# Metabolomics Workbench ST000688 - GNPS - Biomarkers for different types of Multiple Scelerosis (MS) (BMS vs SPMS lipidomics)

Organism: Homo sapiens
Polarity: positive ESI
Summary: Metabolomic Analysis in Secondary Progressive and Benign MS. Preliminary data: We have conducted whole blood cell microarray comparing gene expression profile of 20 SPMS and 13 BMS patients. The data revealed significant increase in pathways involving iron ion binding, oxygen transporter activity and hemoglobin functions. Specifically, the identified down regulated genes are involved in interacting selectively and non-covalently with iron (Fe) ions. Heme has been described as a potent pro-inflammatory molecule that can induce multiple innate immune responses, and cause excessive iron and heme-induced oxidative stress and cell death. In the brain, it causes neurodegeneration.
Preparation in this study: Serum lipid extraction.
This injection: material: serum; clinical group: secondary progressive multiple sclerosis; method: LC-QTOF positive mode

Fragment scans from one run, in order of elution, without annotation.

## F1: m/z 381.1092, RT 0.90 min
102.130	3
172.941	4
216.957	5
257.136	2
260.956	9
281.142	2
321.095	2
321.135	17
321.153	5
321.213	4
339.148	7
339.969	3
363.295	6
381.110	100

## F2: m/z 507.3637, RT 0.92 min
132.137	1
319.225	1
339.251	11
361.240	1
411.322	1
429.327	1
445.359	1
447.148	1
447.348	1
448.198	1
451.165	2
471.354	1
489.354	1
507.366	100

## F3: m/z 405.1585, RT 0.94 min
105.070	3
175.014	21
227.046	4
231.076	3
293.032	23
323.252	3
331.129	10
332.131	18
345.136	7
349.095	100
387.285	3
387.324	4
388.196	49
405.157	51

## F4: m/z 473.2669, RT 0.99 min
59.062	5
175.016	13
231.076	5
275.068	8
331.131	79
385.954	2
387.193	100
473.264	38

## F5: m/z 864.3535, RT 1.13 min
498.152	2
521.139	6
550.182	1
594.168	14
638.157	66
656.169	44
864.352	100

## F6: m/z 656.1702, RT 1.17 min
498.147	20
509.149	3
521.141	20
557.164	94
592.147	3
594.167	35
596.161	4
596.273	5
597.164	3
600.256	9
616.177	81
621.270	10
638.158	100
656.169	92

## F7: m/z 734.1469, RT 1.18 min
521.137	9
557.160	3
594.168	12
615.165	2
616.175	100
617.180	6
632.174	5
638.156	40
656.167	29
674.117	3
674.179	14
674.223	15
734.143	47

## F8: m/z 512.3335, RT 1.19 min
100.111	1
104.106	7
124.998	1
184.072	29
199.034	2
242.246	1
389.349	2
431.392	2
434.376	2
459.371	2
468.356	1
494.327	11
495.408	9
512.335	100

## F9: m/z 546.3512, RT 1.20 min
104.107	2
105.112	1
124.998	1
166.057	1
184.072	33
185.076	13
186.077	8
332.131	1
403.247	1
444.912	1
528.333	4
529.372	2
546.345	100

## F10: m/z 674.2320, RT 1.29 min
555.167	4
557.162	3
614.181	100
616.176	67
674.228	13

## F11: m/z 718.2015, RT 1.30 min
184.073	3
557.164	3
614.172	2
616.176	100
617.178	31
658.192	2
676.156	3
718.200	12

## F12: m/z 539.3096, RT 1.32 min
104.108	11
296.055	2
319.193	5
439.192	2
455.191	6
456.188	3
473.199	2
502.261	4
502.329	16
503.401	4
509.777	4
510.279	2
521.421	6
539.314	100

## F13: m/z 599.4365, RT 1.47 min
104.107	19
184.072	4
273.180	1
369.194	1
483.253	1
518.324	1
538.193	2
539.322	1
539.364	1
542.321	1
581.345	1
581.375	1
597.503	1
599.439	100

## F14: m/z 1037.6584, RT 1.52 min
459.248	2
483.248	2
518.321	10
542.321	10
1034.307	1
1037.656	100

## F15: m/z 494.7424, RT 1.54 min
184.073	100
283.259	15
374.941	60
392.950	21
416.363	36
417.362	13
431.392	13
434.370	28
435.158	34
437.211	34
441.363	34
476.374	31
477.321	11
477.393	72

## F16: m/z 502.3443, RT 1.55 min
104.108	2
133.086	1
161.018	1
247.204	1
291.232	2
313.274	7
319.282	3
359.207	4
361.276	2
399.248	3
443.275	29
484.285	2
485.348	12
502.348	100

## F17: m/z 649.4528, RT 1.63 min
104.106	15
184.072	10
185.075	2
567.169	2
570.179	1
616.173	5
616.194	1
617.177	2
631.165	2
632.442	1
649.453	100

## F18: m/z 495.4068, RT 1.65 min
86.095	3
104.106	19
124.998	3
184.072	100
258.111	6
313.275	6
375.183	5
419.252	4
435.197	3
441.379	3
477.313	2
477.396	8
478.329	68
495.405	9

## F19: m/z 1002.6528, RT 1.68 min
104.106	2
184.072	1
478.330	2
496.337	13
497.343	1
510.352	2
518.322	3
754.992	2
755.493	1
991.669	15
992.685	4
999.438	1
999.902	1
1002.660	100

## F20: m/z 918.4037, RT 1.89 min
521.140	4
594.170	10
638.160	56
656.171	39
918.402	100

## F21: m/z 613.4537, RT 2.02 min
104.107	18
335.126	1
554.293	1
555.167	1
560.472	1
578.488	3
596.494	1
611.462	1
613.455	100

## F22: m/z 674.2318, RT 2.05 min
184.073	2
555.166	3
557.162	4
614.181	86
614.331	2
616.177	100
674.228	18

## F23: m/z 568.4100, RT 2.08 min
104.107	3
184.073	14
492.345	6
509.265	2
510.355	100
568.408	10

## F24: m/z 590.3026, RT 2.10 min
59.062	16
60.066	2
104.107	8
119.085	3
146.981	3
184.072	6
327.289	4
471.276	3
473.265	54
531.271	7
532.337	100
572.370	2
573.404	4
590.297	73

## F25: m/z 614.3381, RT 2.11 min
104.107	11
451.219	22
473.264	38
496.157	10
532.338	80
554.320	10
555.168	100
579.487	4
614.339	54

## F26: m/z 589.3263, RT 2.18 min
59.062	16
119.086	1
184.072	1
317.204	1
337.236	1
339.249	1
531.275	1
531.359	1
571.411	1
587.454	1
589.327	100

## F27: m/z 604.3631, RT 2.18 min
74.097	6
146.980	16
164.007	4
184.073	6
282.146	3
341.307	9
386.173	4
487.280	43
519.333	4
544.358	10
546.353	100
569.367	4
569.396	5
604.365	37

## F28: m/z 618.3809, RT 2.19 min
88.112	24
339.250	4
500.155	10
531.276	6
533.343	6
557.161	6
558.168	10
558.441	6
559.170	82
576.457	6
618.380	100

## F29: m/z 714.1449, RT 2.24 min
184.073	2
521.148	2
546.350	3
595.119	2
610.141	7
628.148	2
654.126	94
654.400	7
655.366	2
672.135	68
690.148	5
714.145	100

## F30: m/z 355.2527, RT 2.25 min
149.132	2
245.224	10
263.237	12
295.194	100
313.205	45
331.213	6
337.271	8

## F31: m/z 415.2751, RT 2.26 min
295.193	100
313.204	44
331.213	5
355.214	10
355.250	6
373.262	2

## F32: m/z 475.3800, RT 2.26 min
251.046	3
295.193	100
313.204	52
331.215	5
355.215	23
355.251	13
363.172	5
373.225	9
373.265	4
415.237	2
415.273	3
419.232	4
457.368	2
475.375	15

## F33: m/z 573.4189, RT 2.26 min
261.117	1
395.295	1
453.181	23
459.341	3
471.191	12
487.281	1
501.407	1
513.207	2
513.244	3
513.324	8
519.417	1
555.434	7
571.598	2
573.416	100

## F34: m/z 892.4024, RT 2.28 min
499.152	2
519.142	6
557.155	2
558.170	5
592.170	9
610.190	2
614.179	2
617.175	5
617.465	3
636.162	57
654.175	39
709.463	10
833.460	19
892.404	100

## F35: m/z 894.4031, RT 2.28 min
521.138	5
594.168	12
638.158	65
656.169	48
894.399	100

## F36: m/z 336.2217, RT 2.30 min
295.194	100
313.204	50
319.302	14
331.215	9

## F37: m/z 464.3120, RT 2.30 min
57.070	2
155.010	3
161.130	3
171.137	3
292.297	15
303.229	5
310.307	14
365.323	2
383.330	6
401.346	8
429.340	5
446.304	18
447.345	4
464.312	100

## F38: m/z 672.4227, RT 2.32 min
86.097	1
133.085	1
184.073	5
459.276	3
467.373	1
489.355	20
489.404	1
547.026	1
613.352	28
614.184	6
654.121	1
655.330	2
670.248	1
672.421	100

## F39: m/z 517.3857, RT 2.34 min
219.135	2
237.146	19
239.161	8
293.217	2
295.220	1
301.215	3
303.226	3
321.244	5
415.204	1
457.185	2
457.260	2
458.276	3
459.253	1
517.387	100

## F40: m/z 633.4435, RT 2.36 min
498.149	10
555.147	3
556.155	3
557.163	8
571.178	13
615.169	4
616.177	100
617.180	3
633.449	66

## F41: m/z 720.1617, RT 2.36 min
184.072	11
510.772	4
521.138	10
546.357	8
576.118	6
601.130	8
616.172	44
617.198	28
618.183	33
660.142	76
660.206	14
660.294	10
678.154	74
720.164	100

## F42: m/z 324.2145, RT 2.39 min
59.054	4
115.073	3
131.070	4
149.023	100
161.112	3
205.084	51
231.164	4
279.158	55
306.211	4
307.112	5
307.228	11
307.248	5
307.268	5
324.215	54

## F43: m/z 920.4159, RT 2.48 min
521.139	3
594.169	9
638.159	51
656.171	37
920.417	100

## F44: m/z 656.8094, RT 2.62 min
525.180	9
527.185	6
528.187	5
581.241	41
582.245	12
583.248	21
584.251	32
616.175	4
637.304	95
638.308	21
639.310	33
640.314	100
654.330	15
656.809	19

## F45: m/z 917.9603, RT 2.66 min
240.097	2
282.284	2
506.362	2
546.352	1
581.243	4
599.813	20
600.236	1
600.315	9
608.815	4
637.306	10
659.286	5
858.199	1
915.493	1
917.960	100

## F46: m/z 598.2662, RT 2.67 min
337.025	3
393.088	3
469.119	8
525.181	49
580.506	2
581.244	100
598.274	15

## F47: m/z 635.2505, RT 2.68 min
184.072	86
185.076	10
355.217	34
373.227	28
393.087	8
452.345	9
525.186	18
547.479	10
573.157	29
581.249	49
598.445	8
616.172	49
617.173	19
618.179	100

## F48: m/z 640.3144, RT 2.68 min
338.028	1
339.029	2
394.090	1
395.092	3
396.094	2
471.124	1
472.126	2
526.185	1
527.187	7
528.188	11
582.246	1
583.250	14
584.253	46
640.316	100

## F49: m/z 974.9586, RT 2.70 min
581.243	14
582.248	2
637.306	100
638.310	19
639.314	2
654.333	16
655.337	4
659.289	77
660.292	12
966.449	3
966.950	3
974.961	61

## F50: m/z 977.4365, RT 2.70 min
659.289	100
659.790	3
660.294	21
977.442	76

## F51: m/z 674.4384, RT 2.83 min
184.073	13
555.169	4
557.164	4
614.182	100
615.183	4
616.176	78
617.182	4
674.440	59

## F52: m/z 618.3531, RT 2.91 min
184.071	5
337.235	11
338.237	9
339.249	5
382.173	5
499.146	5
500.155	12
545.155	5
557.161	25
558.167	10
559.168	100
616.172	18
618.349	79

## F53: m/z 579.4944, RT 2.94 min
139.107	2
171.102	3
185.115	5
221.230	2
279.233	2
285.251	2
301.139	31
355.321	3
393.294	5
403.362	3
419.384	2
543.481	9
561.487	21
579.497	100

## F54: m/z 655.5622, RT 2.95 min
59.063	6
525.180	4
526.184	7
581.242	4
582.246	37
638.158	4
638.308	100
639.308	3
655.562	31

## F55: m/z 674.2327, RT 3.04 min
555.172	3
557.161	3
614.181	100
616.177	78
674.228	18

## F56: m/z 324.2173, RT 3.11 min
70.072	2
87.048	2
101.060	2
121.029	3
149.022	100
205.085	27
279.093	4
279.157	59
307.178	6

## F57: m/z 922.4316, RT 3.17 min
521.138	4
594.167	10
638.159	56
656.168	41
922.431	100

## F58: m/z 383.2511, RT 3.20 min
301.140	4
323.224	100
341.235	38
359.245	5
383.253	20

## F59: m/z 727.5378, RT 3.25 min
309.210	10
323.226	2
327.222	5
383.247	4
443.268	15
607.495	3
667.518	100
727.539	6

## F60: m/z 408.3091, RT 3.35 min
81.019	14
149.021	10
192.135	6
195.121	20
206.150	15
220.165	12
221.174	85
248.160	6
249.169	7
250.176	100
266.172	28
362.303	36
391.342	14
408.311	54

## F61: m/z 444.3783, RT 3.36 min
59.062	98
156.100	20
184.069	10
185.119	8
310.215	10
311.307	11
324.227	33
328.224	8
342.237	16
381.366	6
384.284	12
426.385	7
427.340	15
444.378	100

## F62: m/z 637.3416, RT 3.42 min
165.030	2
241.062	1
297.124	2
353.187	10
393.087	1
525.180	1
525.216	4
581.245	4
581.278	14
635.293	1
637.341	100

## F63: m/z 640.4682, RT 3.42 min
59.062	5
353.186	12
354.201	3
355.190	3
527.196	4
528.227	5
580.841	3
581.278	4
584.256	3
584.290	17
587.503	3
608.435	4
610.332	3
640.469	100

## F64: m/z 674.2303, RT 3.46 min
555.168	3
557.158	2
612.203	2
614.180	100
616.176	69
656.164	2
674.231	17

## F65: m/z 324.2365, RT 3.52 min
69.070	6
83.084	2
109.100	2
112.075	19
123.115	8
146.062	17
149.022	14
205.084	4
212.082	3
263.983	1
264.263	3
279.158	7
289.208	2
324.235	100

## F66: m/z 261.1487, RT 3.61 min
54.988	5
98.976	100
99.978	10
116.982	16
140.001	19
141.003	36
158.996	23
159.035	22
159.999	16
160.033	16
178.008	7
201.061	10

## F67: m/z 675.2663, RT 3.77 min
407.141	7
498.151	4
555.150	4
556.171	7
557.163	4
558.167	3
571.182	6
614.181	10
615.183	98
616.176	28
617.180	62
633.184	2
675.263	100

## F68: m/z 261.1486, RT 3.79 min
98.975	100
99.979	25
116.988	5
140.002	22
141.004	12
141.047	12
158.995	6
159.030	34
159.997	7
160.034	31
178.956	4
200.969	9
201.060	18
220.100	5

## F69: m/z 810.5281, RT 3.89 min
184.072	4
627.460	17
751.452	25
807.937	1
810.528	100

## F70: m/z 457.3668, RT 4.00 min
173.040	4
207.097	4
316.311	4
334.317	5
351.323	4
352.330	10
362.312	3
396.350	3
397.290	9
415.306	4
422.336	4
439.369	7
440.345	24
457.360	100

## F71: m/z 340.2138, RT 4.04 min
67.056	2
69.070	1
83.081	3
95.087	2
102.090	1
123.116	1
128.052	26
128.075	2
160.024	5
162.041	7
257.967	1
308.301	1
340.212	100

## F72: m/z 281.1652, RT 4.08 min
98.977	2
121.028	3
122.031	4
123.033	5
149.021	56
150.025	80
151.027	100
203.179	3
205.092	6
206.086	5
207.089	15
245.227	3
281.162	11

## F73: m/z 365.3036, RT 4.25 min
88.114	9
157.100	3
175.149	1
185.041	13
203.053	18
244.926	1
307.273	4
320.292	4
329.247	1
347.294	1
365.300	100

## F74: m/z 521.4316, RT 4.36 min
59.062	9
184.073	2
207.031	1
223.063	3
281.051	2
433.364	4
489.361	1
489.394	1
489.428	1
503.358	4
503.405	1
503.449	1
503.468	1
521.428	100

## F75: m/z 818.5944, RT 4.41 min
184.072	18
635.465	1
678.468	1
718.502	1
759.458	2
800.579	17
818.590	100

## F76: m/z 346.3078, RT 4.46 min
88.078	3
98.984	5
174.989	3
176.986	1
251.001	3
252.994	7
329.004	42
329.074	13
346.307	100

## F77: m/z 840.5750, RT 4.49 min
184.072	3
657.505	13
781.496	22
822.562	2
840.573	100

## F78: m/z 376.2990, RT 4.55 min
88.110	3
162.947	3
203.123	7
256.963	100
262.251	7
274.975	21
275.005	8
316.901	8
341.240	6
347.235	5
356.243	28
359.327	6

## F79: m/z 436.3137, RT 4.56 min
149.022	61
153.054	9
167.033	13
261.149	7
279.158	10
310.207	6
324.225	11
366.273	7
374.275	13
376.287	51
391.281	43
394.298	23
418.339	23
436.310	100

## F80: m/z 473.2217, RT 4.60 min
147.019	13
147.116	4
165.031	5
210.991	3
229.001	4
305.034	4
305.132	4
361.097	9
361.192	13
413.266	3
417.158	100
417.256	6
473.221	47

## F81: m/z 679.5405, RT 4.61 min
59.062	7
455.191	3
496.473	13
500.264	2
511.251	3
617.181	6
618.182	12
619.185	42
619.263	2
619.737	2
620.463	21
621.319	2
623.394	3
679.537	100

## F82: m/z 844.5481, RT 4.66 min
184.073	30
185.077	2
186.077	1
643.528	1
661.481	21
785.474	26
826.593	47
841.933	1
844.549	100

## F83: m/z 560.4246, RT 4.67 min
88.112	32
343.177	3
357.171	7
383.307	7
397.296	5
413.286	6
464.990	2
542.467	15
560.418	100

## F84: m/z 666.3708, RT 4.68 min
279.111	2
335.175	2
433.153	3
453.121	3
509.184	11
565.247	10
621.309	95
666.367	100

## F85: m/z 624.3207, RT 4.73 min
223.052	2
224.053	2
225.057	2
280.118	2
336.180	2
435.163	2
436.159	2
455.129	4
456.128	2
511.191	9
512.193	12
567.252	4
568.255	10
624.318	100

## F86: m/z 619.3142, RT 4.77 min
339.249	18
501.133	40
518.151	24
541.157	21
542.923	28
545.156	29
546.167	100
559.167	36
559.952	17
560.173	82
560.196	14
587.382	17
601.489	13
617.181	74

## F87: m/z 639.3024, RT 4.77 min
223.052	4
272.209	3
279.115	4
280.118	3
335.178	4
336.181	5
453.124	4
454.127	7
509.186	10
510.190	28
565.250	4
566.253	24
621.311	3
622.315	100

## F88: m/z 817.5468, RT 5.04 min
163.111	6
179.105	3
184.072	3
203.139	2
219.174	29
364.186	3
470.232	4
526.293	3
576.273	8
632.332	14
688.400	20
744.459	5
800.527	4
817.549	100

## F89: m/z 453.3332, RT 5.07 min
83.085	3
88.114	1
187.038	3
210.182	4
239.151	6
370.353	4
393.165	5
393.192	4
393.371	1
421.417	1
453.334	100

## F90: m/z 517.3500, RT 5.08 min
375.319	2
385.306	1
429.332	2
431.312	9
457.273	2
457.316	7
467.350	8
473.362	5
474.954	3
485.359	10
499.378	10
517.349	100

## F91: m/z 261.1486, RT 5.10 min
98.975	100
99.977	14
116.986	26
140.004	37
141.004	22
158.044	9
158.994	19
159.031	4
160.036	11
200.024	15
201.017	22
201.062	22
